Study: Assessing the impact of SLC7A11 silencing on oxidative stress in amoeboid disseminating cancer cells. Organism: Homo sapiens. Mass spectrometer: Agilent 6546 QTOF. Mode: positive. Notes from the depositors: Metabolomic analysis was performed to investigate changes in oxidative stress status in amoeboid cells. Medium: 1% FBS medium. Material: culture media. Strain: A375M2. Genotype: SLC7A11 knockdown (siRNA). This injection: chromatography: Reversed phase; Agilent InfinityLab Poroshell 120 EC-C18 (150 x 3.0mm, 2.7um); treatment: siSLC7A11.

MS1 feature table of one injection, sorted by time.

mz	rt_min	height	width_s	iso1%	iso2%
125.069	10.96	7.0e3	4	-	-
1680.622	10.96	6.2e3	7	-	-
1671.115	10.96	6.2e3	8	-	-
454.085	10.98	7.0e3	6	-	-
532.119	10.99	1.8e4	9	-	-
686.230	10.99	1.8e4	14	35	-
348.112	10.99	6.9e3	4	-	-
537.145	11.01	2.1e4	7	-	-
497.152	11.01	8.2e3	5	-	-
158.025	11.01	5.5e3	12	-	-
304.208	11.04	1.2e4	5	-	-
158.959	11.06	1.1e4	19	-	-
390.877	11.08	6.0e3	14	-	-
214.915	11.11	3.6e4	17	-	-
456.174	11.11	1.2e4	4	-	-
198.950	11.11	7.9e3	19	-	-
236.897	11.11	7.2e3	13	-	-
212.035	11.11	5.8e3	11	-	-
440.143	11.13	1.9e4	10	-	-
336.187	11.13	1.1e4	5	-	-
1051.282	11.13	9.3e3	5	-	-
841.236	11.13	8.0e3	6	-	-
1051.049	11.13	7.7e3	3	87	-
1051.298	11.13	7.1e3	5	-	-
176.969	11.13	6.9e3	15	-	-
462.126	11.13	6.3e3	9	-	-
841.632	11.13	5.6e3	6	-	-
290.070	11.14	1.5e4	10	-	-
568.967	11.14	7.4e3	14	-	-
841.436	11.14	7.3e3	7	-	-
119.917	11.14	6.7e3	10	-	-
257.093	11.14	6.6e3	8	-	-
431.140	11.14	5.9e3	8	-	-
196.905	11.16	2.7e4	17	-	-
197.006	11.16	2.4e4	12	-	-
311.141	11.16	7.5e3	5	-	-
273.087	11.18	2.4e4	14	-	-
118.919	11.18	2.1e4	15	-	-
273.164	11.18	2.1e4	9	-	-
274.094	11.18	1.3e4	17	-	-
